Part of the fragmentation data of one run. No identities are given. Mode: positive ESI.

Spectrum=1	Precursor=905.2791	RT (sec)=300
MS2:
121.0293/26;
147.0453/67;
148.0486/7;
213.0921/5;
271.0624/45;
272.0662/9;
289.0734/100;
290.0761/15;
293.1046/57;
294.1076/9;
313.0742/6;
381.0994/5;
433.1175/9;
725.2167/7
END

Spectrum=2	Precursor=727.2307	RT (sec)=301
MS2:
110.0607/7;
147.0436/28;
148.0496/13;
192.0646/8;
200.0805/7;
271.0628/100;
271.1238/7;
272.0676/22;
293.1068/19;
352.1933/7;
433.1250/10;
622.0328/9;
724.3124/11;
725.3682/13
END

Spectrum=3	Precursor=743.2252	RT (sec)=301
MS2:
112.0514/7;
121.0287/25;
147.0453/84;
148.0504/13;
213.0926/9;
215.0683/7;
271.0634/100;
272.0670/14;
289.0735/29;
290.0748/9;
293.1051/41;
433.1154/9;
725.2113/8;
741.3292/11
END

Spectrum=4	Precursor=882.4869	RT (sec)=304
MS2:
111.0427/5;
147.0461/6;
271.0610/100;
433.1114/17;
725.2067/16;
805.3106/4;
880.4623/6;
882.4889/48
END

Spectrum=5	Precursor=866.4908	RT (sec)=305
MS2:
147.0443/3;
177.0635/1;
195.0802/2;
271.0601/4;
360.1992/2;
413.1744/2;
433.1118/1;
629.7778/1;
655.3096/1;
809.8306/1;
847.3068/1;
863.3417/1;
864.3466/2;
866.4909/100
END

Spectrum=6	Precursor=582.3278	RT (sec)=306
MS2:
86.0929/42;
120.0803/45;
129.1015/100;
130.0491/43;
147.0428/46;
147.0776/58;
185.1655/69;
201.1232/55;
271.0601/38;
316.1486/54;
326.1697/49;
358.1742/42;
570.3219/80;
571.3209/44
END

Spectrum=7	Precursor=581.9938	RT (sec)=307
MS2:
129.1020/100;
130.0464/22;
147.0419/32;
207.1174/39;
228.1349/23;
229.1147/22;
233.1232/22;
244.1344/24;
271.0622/31;
290.1194/25;
326.1730/22;
354.1863/25;
570.3278/47;
580.2705/34
END

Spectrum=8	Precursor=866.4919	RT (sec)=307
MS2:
147.0450/24;
238.1470/7;
256.1322/7;
271.0608/12;
274.1380/7;
283.0628/7;
287.0532/12;
433.1226/6;
572.2431/7;
724.6500/7;
864.2957/7;
864.3577/10;
864.4622/7;
866.4891/100
END

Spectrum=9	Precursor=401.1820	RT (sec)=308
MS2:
112.0875/32;
132.0590/23;
160.0783/26;
172.0731/22;
212.1080/31;
214.1226/100;
215.1242/26;
228.1046/29;
257.1319/26;
258.1141/43;
273.1697/37;
283.1055/32;
300.1383/31;
401.1819/33
END

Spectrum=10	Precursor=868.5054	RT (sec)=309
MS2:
86.0632/2;
147.0416/3;
203.0806/3;
245.1267/2;
271.0622/7;
293.1038/3;
426.1896/3;
676.2932/3;
727.1995/3;
824.3721/3;
866.3265/2;
866.3753/3;
866.4909/18;
868.5052/100
END

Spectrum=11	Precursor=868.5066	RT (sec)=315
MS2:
111.0492/1;
119.0497/1;
147.0432/1;
271.0630/1;
272.0641/1;
281.1516/1;
335.6575/1;
557.7290/1;
637.2314/1;
850.4937/1;
851.5004/1;
866.4028/1;
866.4911/5;
868.5065/100
END

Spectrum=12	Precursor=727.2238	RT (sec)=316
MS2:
104.0696/4;
127.0411/7;
147.0441/12;
148.0472/4;
271.0614/100;
272.0641/28;
293.1021/7;
294.1133/4;
298.1474/5;
330.1830/5;
433.1135/5;
622.0284/5;
725.2195/7;
725.3489/4
END

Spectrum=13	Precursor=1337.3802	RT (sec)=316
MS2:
147.0448/61;
271.0602/100;
272.0632/35;
293.1009/96;
294.1045/50;
313.0736/24;
433.1158/45;
513.1213/26;
541.1127/38;
559.1301/34;
563.1567/23;
703.1573/22;
887.2585/34;
1088.6978/20
END

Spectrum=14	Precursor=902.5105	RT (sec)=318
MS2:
111.0460/6;
121.0284/4;
127.0378/4;
147.0436/19;
271.0602/24;
272.0691/4;
288.0712/5;
293.1039/8;
294.1012/4;
432.1691/4;
898.4772/7;
899.4833/10;
900.4930/23;
902.5105/100
END

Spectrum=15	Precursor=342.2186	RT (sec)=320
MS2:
106.0686/22;
111.0781/18;
133.0741/29;
134.0935/22;
151.0837/23;
151.1197/27;
170.1036/19;
207.1496/23;
225.1611/31;
237.0587/18;
286.1610/25;
287.1352/19;
324.2007/20;
342.2150/100
END

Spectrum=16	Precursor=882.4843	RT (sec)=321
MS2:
147.0421/1;
271.0617/5;
293.1021/1;
433.1125/1;
443.1835/1;
599.1898/1;
725.2032/1;
850.9824/1;
866.4878/1;
874.8829/1;
878.4441/1;
879.4617/1;
880.4662/4;
882.4857/100
END

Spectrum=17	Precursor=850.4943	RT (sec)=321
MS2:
271.0595/1;
850.4957/100
END

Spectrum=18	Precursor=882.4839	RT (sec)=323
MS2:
97.0340/5;
114.1034/5;
128.0418/5;
130.0664/6;
147.0430/9;
253.1912/5;
271.0590/47;
433.1133/10;
563.2109/5;
725.2050/8;
878.4550/8;
879.4581/12;
880.4674/6;
882.4826/100
END

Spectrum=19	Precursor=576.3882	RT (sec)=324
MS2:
190.1164/6;
215.1124/6;
240.1158/6;
250.1126/7;
271.0576/7;
277.1426/6;
290.1299/6;
352.1415/6;
415.1670/6;
417.2007/5;
442.1820/7;
543.2015/8;
574.3740/100;
576.3860/50
END

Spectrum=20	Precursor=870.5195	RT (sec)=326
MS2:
147.0427/5;
866.4911/12;
867.4996/13;
868.5031/100;
870.5194/78
END

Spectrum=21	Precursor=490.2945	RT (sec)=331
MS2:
85.0276/31;
101.0686/32;
146.0835/37;
194.0679/35;
204.0801/30;
235.1397/47;
236.1042/35;
245.0899/36;
278.0871/33;
329.1390/31;
331.1767/31;
352.1526/33;
398.3395/100;
399.3436/65
END

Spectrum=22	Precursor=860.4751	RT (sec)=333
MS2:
120.0793/4;
121.0821/4;
147.0411/5;
159.0906/6;
175.1178/5;
177.0564/4;
271.0608/8;
292.1464/4;
293.1080/7;
563.2181/4;
717.3279/4;
812.9762/4;
848.0021/4;
860.4777/100
END

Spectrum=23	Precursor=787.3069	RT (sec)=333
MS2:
121.0667/19;
147.0440/19;
201.0530/42;
294.1057/22;
297.1114/18;
311.1111/18;
323.0906/42;
364.1177/24;
460.1749/82;
461.1794/32;
488.1656/48;
645.2706/22;
650.2209/100;
651.2269/21
END

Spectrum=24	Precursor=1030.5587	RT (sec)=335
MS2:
110.0659/4;
115.1110/4;
147.0419/9;
203.0887/3;
260.0774/3;
271.0600/6;
281.1277/3;
410.2968/4;
433.1774/3;
850.3957/3;
917.3475/3;
1027.4008/3;
1028.5353/8;
1030.5562/100
END

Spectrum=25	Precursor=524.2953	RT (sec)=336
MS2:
85.0251/10;
87.0397/13;
97.0252/21;
99.0439/12;
109.0310/12;
127.0381/29;
129.0537/10;
253.1974/10;
255.2137/14;
398.3413/100;
399.3428/22;
401.3533/10;
445.7462/15;
522.2411/10
END

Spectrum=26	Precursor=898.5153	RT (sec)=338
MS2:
145.0478/14;
147.0474/16;
173.0943/13;
213.1671/13;
271.0604/16;
287.0642/13;
395.2872/13;
459.1591/13;
558.2395/14;
850.3341/14;
878.3252/13;
882.3324/14;
896.4963/21;
898.5134/100
END

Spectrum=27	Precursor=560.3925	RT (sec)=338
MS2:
192.0671/5;
398.3389/8;
399.3393/6;
558.3770/100;
560.3929/81
END

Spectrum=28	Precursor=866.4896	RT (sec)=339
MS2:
866.4907/100
END

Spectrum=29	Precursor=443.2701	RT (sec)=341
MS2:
85.0279/4;
398.3418/100;
399.3445/29;
400.3473/5
END

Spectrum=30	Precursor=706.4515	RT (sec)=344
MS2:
704.4331/4;
706.4515/100
END

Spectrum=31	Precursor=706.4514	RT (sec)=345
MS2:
95.0889/1;
111.0422/1;
120.0823/1;
121.0342/1;
213.1665/1;
271.0746/1;
354.6686/1;
550.7444/1;
590.1501/1;
622.0267/1;
681.8228/1;
703.6598/1;
704.4377/5;
706.4504/100
END

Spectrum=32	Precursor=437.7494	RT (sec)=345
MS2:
98.0968/7;
111.0445/4;
129.0538/9;
398.3413/100;
399.3441/36;
400.3450/8;
437.7478/8
END

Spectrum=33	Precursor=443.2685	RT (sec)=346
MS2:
398.3410/100;
399.3447/34;
400.3458/4
END

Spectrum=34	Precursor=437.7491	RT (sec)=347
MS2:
85.0304/5;
97.0377/5;
98.0970/11;
111.0443/8;
129.0527/10;
153.0546/6;
179.0677/4;
380.3277/4;
398.3407/100;
399.3445/37;
400.3536/9;
437.7481/13
END

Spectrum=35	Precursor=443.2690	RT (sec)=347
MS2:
129.0548/4;
147.0655/4;
398.3408/100;
399.3437/29
END

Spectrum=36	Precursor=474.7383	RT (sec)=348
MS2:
98.9835/21;
111.0451/9;
127.0380/22;
152.9928/8;
201.0076/6;
219.0193/9;
225.0178/5;
237.0269/7;
243.0251/11;
273.0980/5;
308.6809/7;
398.3410/100;
398.4256/5;
399.3422/23
END

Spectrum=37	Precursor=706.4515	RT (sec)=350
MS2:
622.0292/1;
704.4419/1;
706.4507/100
END

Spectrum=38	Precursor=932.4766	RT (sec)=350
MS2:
91.0549/4;
111.0423/4;
160.0754/4;
177.0526/3;
179.1156/3;
195.1739/4;
211.1436/4;
221.1166/3;
420.1828/4;
546.7476/4;
706.4477/6;
751.2455/4;
914.4681/4;
932.4781/100
END

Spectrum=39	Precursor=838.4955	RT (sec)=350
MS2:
46.0127/11;
85.0276/11;
110.0722/10;
147.0468/13;
210.1105/10;
218.0866/14;
271.0559/13;
313.1241/13;
356.1902/10;
397.0423/10;
542.7658/10;
697.0826/13;
770.3254/13;
838.4940/100
END

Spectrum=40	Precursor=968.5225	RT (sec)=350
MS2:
98.1002/4;
107.0969/4;
116.0679/5;
127.0394/4;
147.0462/7;
267.1440/3;
293.0977/4;
370.1335/3;
623.3282/4;
667.2648/3;
964.5552/11;
965.5422/13;
966.5322/11;
968.5211/100
END

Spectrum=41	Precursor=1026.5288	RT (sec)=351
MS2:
85.0286/3;
109.1043/4;
129.0604/4;
167.0348/3;
171.0677/3;
253.1878/3;
271.0598/4;
397.3115/3;
415.3215/5;
928.4617/3;
1023.1910/3;
1024.3188/4;
1024.5188/4;
1026.5272/100
END

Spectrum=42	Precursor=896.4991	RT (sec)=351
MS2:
112.1050/1;
145.0759/1;
181.1196/1;
223.1435/1;
271.0637/1;
337.1885/1;
394.2625/1;
414.2127/1;
558.8318/1;
570.1917/1;
773.6650/1;
821.1609/1;
894.4127/1;
896.4991/100
END

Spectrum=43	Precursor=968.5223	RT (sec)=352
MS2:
133.0683/6;
180.1335/6;
191.0459/6;
271.0682/11;
351.1086/7;
433.2393/6;
468.1243/6;
490.2070/6;
616.4667/6;
873.8704/7;
964.5452/13;
965.5458/8;
966.5420/21;
968.5230/100
END

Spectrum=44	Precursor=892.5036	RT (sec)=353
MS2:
86.0519/6;
91.0644/7;
110.0784/6;
111.0506/8;
147.0436/9;
166.1622/8;
271.0614/14;
273.0638/8;
497.2036/6;
502.2588/6;
522.1796/7;
727.2175/6;
869.3679/6;
892.5059/100
END

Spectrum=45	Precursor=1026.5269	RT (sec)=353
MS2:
114.1076/11;
117.0360/11;
137.0474/8;
147.0697/11;
181.1276/8;
213.0808/8;
247.1122/8;
271.0680/8;
379.2918/8;
869.4968/14;
947.4363/8;
1021.9720/9;
1024.5447/9;
1026.5273/100
END

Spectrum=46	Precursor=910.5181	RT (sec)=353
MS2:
114.1033/9;
127.0348/9;
139.1198/9;
234.1102/8;
249.0947/9;
249.1323/9;
344.1281/9;
350.1331/8;
415.3344/9;
500.2048/8;
515.1652/9;
695.3038/8;
878.3078/8;
910.5134/100
END

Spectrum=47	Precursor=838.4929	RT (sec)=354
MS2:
137.0939/1;
147.1211/1;
218.1081/1;
260.1190/1;
271.0609/1;
275.1093/1;
293.1024/1;
304.1136/1;
369.1605/1;
372.1482/1;
534.1287/1;
703.3276/1;
835.9456/1;
838.4928/100
END

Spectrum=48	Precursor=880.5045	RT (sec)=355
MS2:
129.0546/2;
178.1205/5;
237.0828/2;
398.3449/2;
410.3016/4;
411.2993/3;
428.3204/2;
541.2288/2;
736.4304/3;
809.4166/3;
809.4572/3;
852.4752/3;
878.4664/2;
880.5043/100
END

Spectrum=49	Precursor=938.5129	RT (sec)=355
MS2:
84.0786/6;
85.0303/6;
163.0575/6;
251.2037/6;
258.1154/7;
293.1020/8;
480.3214/7;
578.2661/6;
894.5216/12;
895.5158/10;
900.1687/7;
935.5449/6;
936.5410/8;
938.5084/100
END

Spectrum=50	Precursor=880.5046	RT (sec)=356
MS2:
88.0518/2;
122.0731/2;
145.0533/2;
253.2036/2;
271.0715/2;
311.0305/2;
433.1148/2;
466.1731/2;
616.7726/2;
674.8515/2;
733.2784/2;
818.8718/2;
864.4814/2;
880.5037/100
END

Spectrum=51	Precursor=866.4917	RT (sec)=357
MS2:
130.0715/9;
145.0328/7;
178.0606/10;
207.1322/7;
247.1573/7;
271.0546/7;
290.0925/7;
323.1388/7;
624.3112/11;
771.9790/10;
839.1492/8;
864.5060/100;
864.6639/9;
866.4995/91
END

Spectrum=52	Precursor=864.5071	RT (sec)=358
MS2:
179.0969/13;
250.1156/15;
282.1099/14;
334.1831/13;
461.6978/15;
487.1774/17;
613.3358/14;
688.0926/15;
705.2009/19;
708.7536/15;
760.0485/16;
791.6766/13;
792.8351/16;
864.5125/100
END

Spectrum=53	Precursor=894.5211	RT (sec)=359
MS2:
111.0423/4;
123.1123/2;
130.0602/3;
147.0465/2;
163.0666/2;
418.1839/2;
447.2314/2;
636.5326/3;
713.9189/2;
762.3141/2;
820.0674/2;
885.3935/3;
892.5114/4;
894.5209/100
END

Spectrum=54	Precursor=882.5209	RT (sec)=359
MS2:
147.0464/6;
191.0844/5;
271.0579/12;
271.3363/7;
398.1658/5;
596.1784/5;
613.8185/5;
671.7270/5;
679.6432/5;
846.8565/5;
878.1215/5;
880.3517/6;
880.4959/23;
882.5166/100
END

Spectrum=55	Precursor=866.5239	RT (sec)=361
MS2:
118.9692/2;
121.0275/3;
242.1489/2;
271.2560/2;
273.1012/2;
391.4834/2;
458.2820/2;
605.2427/2;
621.8497/2;
646.7922/3;
765.9692/2;
778.8448/2;
864.5081/3;
866.5234/100
END

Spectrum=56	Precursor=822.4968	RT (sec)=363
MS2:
119.0494/15;
155.0340/15;
203.0870/11;
204.0716/12;
218.0876/10;
249.0979/13;
291.1060/10;
325.0754/10;
525.1964/10;
534.1793/11;
593.2836/12;
689.1780/10;
780.7271/11;
822.5004/100
END

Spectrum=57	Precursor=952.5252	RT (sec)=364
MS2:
109.1022/15;
110.0716/20;
147.0454/12;
159.0983/15;
163.0678/13;
178.1243/15;
491.2718/13;
558.2679/11;
855.8663/14;
935.6612/13;
946.4147/13;
950.5038/18;
950.5405/37;
952.5253/100
END

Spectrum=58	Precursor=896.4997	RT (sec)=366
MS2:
91.0529/8;
112.8430/7;
131.0826/7;
291.1127/7;
327.1902/10;
371.2051/7;
478.9234/7;
530.8112/7;
586.6572/7;
744.2454/7;
800.3604/8;
865.9413/8;
894.5165/100;
896.5071/85
END

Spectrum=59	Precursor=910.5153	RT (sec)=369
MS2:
116.0743/5;
158.0866/4;
180.1015/4;
284.9745/4;
287.1739/4;
566.5859/4;
570.2407/4;
608.2106/5;
711.3550/5;
730.3326/5;
768.6625/4;
792.4544/4;
908.5312/4;
910.5157/100
END

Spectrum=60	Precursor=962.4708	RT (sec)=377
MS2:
85.0269/19;
127.0393/21;
145.0490/69;
163.0596/94;
245.2268/17;
263.2336/35;
271.0785/17;
279.2313/39;
281.2473/100;
282.2525/23;
289.0896/16;
299.2559/65;
317.2697/29;
325.1118/71
END

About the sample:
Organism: Solanum tuberosum
MS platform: maXis Impact
Treatment: Chips
Strain: All Red
Material: potato tuber
Method: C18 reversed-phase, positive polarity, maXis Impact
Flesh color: Red
Dataset: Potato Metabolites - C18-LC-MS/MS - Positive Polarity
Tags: Potato metabolites
